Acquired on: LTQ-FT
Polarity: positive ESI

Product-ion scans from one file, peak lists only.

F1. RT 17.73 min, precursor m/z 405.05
284.95 <4> | 344.94 <7> | 369.05 <18> | 385.02 <13> | 387.00 <100>

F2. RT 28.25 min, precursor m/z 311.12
135.93 <8> | 164.98 <21> | 181.97 <100> | 293.19 <6> | 294.10 <7>

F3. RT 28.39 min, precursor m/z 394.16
161.90 <17> | 178.94 <29> | 247.97 <5> | 265.13 <100> | 308.12 <5> | 319.19 <10> | 376.21 <3>

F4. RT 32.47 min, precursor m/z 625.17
301.13 <77> | 463.12 <100>

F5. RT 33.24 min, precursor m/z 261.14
85.95 <24> | 132.00 <100> | 198.05 <6> | 243.10 <7> | 244.14 <30>

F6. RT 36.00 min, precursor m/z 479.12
317.10 <100>

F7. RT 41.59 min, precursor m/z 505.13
301.07 <100>

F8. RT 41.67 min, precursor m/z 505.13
301.07 <52> | 302.10 <100>

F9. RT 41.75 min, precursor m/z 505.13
301.08 <53> | 302.09 <100>

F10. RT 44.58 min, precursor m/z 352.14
206.04 <15> | 218.10 <7> | 248.17 <100> | 272.06 <4> | 298.16 <9> | 316.05 <16> | 334.23 <63>

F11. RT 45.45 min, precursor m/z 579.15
271.07 <100> | 344.28 <3> | 498.19 <9>

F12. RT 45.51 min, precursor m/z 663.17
355.14 <100>

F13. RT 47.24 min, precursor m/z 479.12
317.16 <100>

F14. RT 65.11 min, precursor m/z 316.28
109.01 <3> | 262.25 <5> | 263.30 <3> | 280.26 <82> | 298.27 <100>

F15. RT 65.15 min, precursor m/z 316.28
262.32 <8> | 263.33 <3> | 280.28 <66> | 298.27 <100>

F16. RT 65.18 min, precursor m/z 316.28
245.33 <3> | 262.34 <6> | 263.26 <4> | 280.25 <73> | 298.28 <100> | 299.01 <4>

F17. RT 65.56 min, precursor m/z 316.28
245.25 <3> | 251.28 <3> | 262.29 <6> | 263.37 <4> | 280.33 <69> | 298.27 <100>

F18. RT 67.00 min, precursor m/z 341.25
135.00 <4> | 146.98 <3> | 247.42 <4> | 323.25 <100>

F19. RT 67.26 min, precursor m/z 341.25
121.04 <3> | 149.09 <3> | 247.20 <7> | 305.13 <4> | 323.23 <100>

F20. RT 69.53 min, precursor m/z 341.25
121.05 <4> | 161.07 <3> | 247.25 <7> | 323.25 <100>

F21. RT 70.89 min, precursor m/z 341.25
121.06 <5> | 135.03 <6> | 149.07 <4> | 245.31 <3> | 247.22 <4> | 305.25 <3> | 323.24 <100>

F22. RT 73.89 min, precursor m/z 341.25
120.99 <5> | 135.06 <5> | 247.30 <5> | 305.26 <4> | 323.24 <100>

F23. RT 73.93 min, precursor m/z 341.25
120.98 <3> | 135.13 <3> | 247.21 <6> | 305.20 <3> | 323.24 <100>

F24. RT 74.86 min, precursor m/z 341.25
109.06 <3> | 247.14 <6> | 305.17 <5> | 323.24 <100>

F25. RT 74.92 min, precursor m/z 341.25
120.92 <4> | 146.94 <3> | 247.23 <5> | 305.10 <4> | 323.23 <100>

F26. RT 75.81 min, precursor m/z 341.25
120.96 <4> | 135.05 <4> | 247.21 <4> | 305.35 <3> | 323.25 <100>

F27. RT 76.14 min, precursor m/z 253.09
128.96 <6> | 139.13 <2> | 141.05 <2> | 150.93 <67> | 151.90 <4> | 167.01 <3> | 179.12 <3> | 193.07 <2> | 197.16 <3> | 217.11 <9> | 225.10 <9> | 235.12 <13> | 238.12 <6> | 253.08 <100>

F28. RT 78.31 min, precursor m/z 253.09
128.93 <5> | 135.08 <2> | 150.97 <57> | 152.00 <10> | 167.08 <3> | 169.09 <3> | 197.04 <4> | 207.03 <3> | 211.17 <3> | 217.12 <5> | 225.21 <15> | 235.21 <33> | 238.08 <6> | 253.09 <100>

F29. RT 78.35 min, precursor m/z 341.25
135.07 <4> | 247.31 <6> | 323.24 <100>

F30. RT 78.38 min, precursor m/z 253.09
108.96 <3> | 128.98 <6> | 135.18 <3> | 136.96 <3> | 150.94 <62> | 152.00 <3> | 197.16 <3> | 207.15 <3> | 211.15 <4> | 217.24 <8> | 225.15 <12> | 235.20 <17> | 238.11 <9> | 253.09 <100>

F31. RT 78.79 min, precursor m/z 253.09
108.86 <3> | 128.99 <5> | 140.94 <4> | 150.93 <64> | 152.02 <5> | 179.01 <3> | 195.06 <3> | 197.01 <9> | 211.00 <3> | 217.11 <9> | 225.12 <11> | 235.15 <27> | 238.05 <8> | 253.09 <100>

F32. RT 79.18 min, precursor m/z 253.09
94.98 <3> | 128.97 <7> | 136.99 <4> | 150.98 <70> | 152.05 <4> | 166.99 <4> | 195.06 <4> | 197.07 <6> | 211.12 <4> | 217.13 <11> | 225.22 <19> | 235.06 <29> | 238.09 <6> | 253.08 <100>

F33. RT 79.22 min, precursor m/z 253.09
122.93 <3> | 128.89 <8> | 137.14 <3> | 141.02 <3> | 150.98 <56> | 151.81 <4> | 167.04 <4> | 182.97 <3> | 197.16 <7> | 217.24 <5> | 225.18 <8> | 235.06 <19> | 238.17 <8> | 253.09 <100>

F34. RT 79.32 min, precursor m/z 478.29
337.27 <100> | 460.28 <5>

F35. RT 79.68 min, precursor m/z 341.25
121.01 <3> | 135.09 <4> | 146.88 <3> | 247.25 <6> | 323.24 <100>

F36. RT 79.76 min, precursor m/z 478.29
337.31 <100> | 460.28 <4>

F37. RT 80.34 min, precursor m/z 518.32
184.01 <100> | 500.37 <57>

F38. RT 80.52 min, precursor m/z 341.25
247.21 <6> | 323.24 <100>

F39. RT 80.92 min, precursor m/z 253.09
116.90 <14> | 121.97 <5> | 128.96 <5> | 150.99 <64> | 175.19 <4> | 179.11 <10> | 183.07 <10> | 192.98 <5> | 197.05 <7> | 217.00 <9> | 225.04 <5> | 235.19 <34> | 238.16 <9> | 253.08 <100>

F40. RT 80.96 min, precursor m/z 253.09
95.13 <4> | 128.91 <11> | 133.02 <4> | 136.86 <3> | 140.96 <4> | 150.94 <59> | 151.92 <6> | 207.12 <4> | 211.06 <5> | 217.13 <6> | 225.07 <12> | 235.17 <21> | 238.03 <11> | 253.09 <100>

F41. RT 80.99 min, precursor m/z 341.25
108.98 <3> | 120.95 <3> | 135.03 <4> | 161.00 <3> | 247.28 <6> | 323.25 <100>

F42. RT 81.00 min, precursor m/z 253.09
94.96 <4> | 109.03 <4> | 123.05 <3> | 128.99 <7> | 150.99 <78> | 197.06 <6> | 207.54 <6> | 209.08 <3> | 210.98 <4> | 217.15 <12> | 225.19 <8> | 235.19 <41> | 238.07 <9> | 253.08 <100>

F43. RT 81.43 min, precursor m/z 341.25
135.05 <5> | 147.06 <3> | 247.23 <8> | 323.24 <100>

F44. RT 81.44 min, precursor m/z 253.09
94.89 <4> | 128.88 <7> | 151.02 <66> | 152.07 <4> | 179.08 <8> | 197.11 <8> | 207.08 <4> | 217.16 <7> | 225.21 <9> | 226.27 <3> | 235.21 <25> | 238.03 <12> | 239.04 <4> | 253.08 <100>

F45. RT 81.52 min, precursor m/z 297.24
123.05 <4> | 138.99 <4> | 197.06 <4> | 237.30 <4> | 239.24 <9> | 243.29 <3> | 251.29 <3> | 261.15 <5> | 279.24 <100>

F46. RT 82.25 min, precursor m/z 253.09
95.02 <5> | 129.00 <6> | 135.01 <3> | 141.07 <3> | 150.99 <70> | 151.98 <4> | 179.01 <4> | 195.16 <3> | 197.14 <5> | 217.20 <15> | 225.17 <11> | 235.03 <44> | 238.10 <16> | 253.09 <100>

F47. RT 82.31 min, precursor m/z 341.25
120.96 <3> | 135.04 <3> | 146.98 <4> | 161.06 <3> | 247.30 <6> | 323.24 <100>

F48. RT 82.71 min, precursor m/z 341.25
135.07 <3> | 247.25 <5> | 323.23 <100>

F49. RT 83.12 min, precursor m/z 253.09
108.92 <5> | 137.03 <4> | 151.01 <62> | 152.03 <4> | 157.11 <5> | 161.00 <4> | 179.11 <6> | 197.11 <5> | 206.97 <9> | 217.21 <16> | 225.24 <13> | 235.21 <39> | 238.22 <9> | 253.08 <100>

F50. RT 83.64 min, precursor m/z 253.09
94.91 <6> | 122.99 <6> | 128.94 <8> | 150.97 <67> | 168.90 <8> | 195.18 <7> | 197.08 <27> | 208.96 <6> | 211.11 <10> | 217.16 <16> | 225.01 <13> | 235.15 <38> | 238.13 <10> | 253.08 <100>

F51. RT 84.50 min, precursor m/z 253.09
81.08 <5> | 94.89 <5> | 128.88 <7> | 150.99 <60> | 151.98 <5> | 197.12 <8> | 207.18 <6> | 211.13 <6> | 217.24 <16> | 225.16 <14> | 235.19 <36> | 238.07 <18> | 244.37 <6> | 253.08 <100>

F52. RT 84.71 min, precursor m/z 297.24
237.13 <4> | 239.23 <9> | 261.20 <3> | 279.23 <100>

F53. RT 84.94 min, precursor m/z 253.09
94.90 <8> | 108.90 <6> | 128.91 <6> | 134.99 <6> | 150.95 <68> | 151.95 <5> | 197.15 <10> | 207.03 <5> | 211.20 <7> | 217.11 <19> | 225.20 <7> | 235.18 <57> | 238.14 <8> | 253.09 <100>

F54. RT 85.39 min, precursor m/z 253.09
94.91 <6> | 123.08 <6> | 129.02 <7> | 150.91 <65> | 152.02 <6> | 160.99 <6> | 193.11 <5> | 197.14 <6> | 211.17 <6> | 217.12 <15> | 225.22 <11> | 235.15 <60> | 238.04 <6> | 253.09 <100>

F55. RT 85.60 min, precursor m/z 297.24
139.03 <4> | 197.05 <4> | 237.25 <4> | 239.08 <9> | 261.20 <6> | 279.22 <100>

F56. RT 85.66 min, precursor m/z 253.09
95.09 <8> | 108.88 <6> | 123.10 <7> | 128.88 <7> | 133.10 <5> | 151.04 <82> | 151.95 <9> | 154.81 <7> | 197.09 <6> | 217.29 <25> | 225.23 <20> | 235.22 <41> | 238.20 <9> | 253.10 <100>

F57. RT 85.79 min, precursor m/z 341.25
120.96 <5> | 135.04 <5> | 157.08 <3> | 245.18 <4> | 247.27 <10> | 299.30 <4> | 305.22 <3> | 323.23 <100>

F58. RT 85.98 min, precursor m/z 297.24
153.08 <3> | 197.15 <3> | 237.24 <5> | 239.20 <10> | 251.21 <4> | 261.24 <5> | 279.23 <100>

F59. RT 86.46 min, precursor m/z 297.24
183.09 <3> | 196.97 <3> | 211.12 <4> | 237.26 <5> | 239.18 <12> | 261.05 <3> | 279.22 <100>

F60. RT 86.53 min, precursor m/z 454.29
313.29 <71> | 436.19 <100>
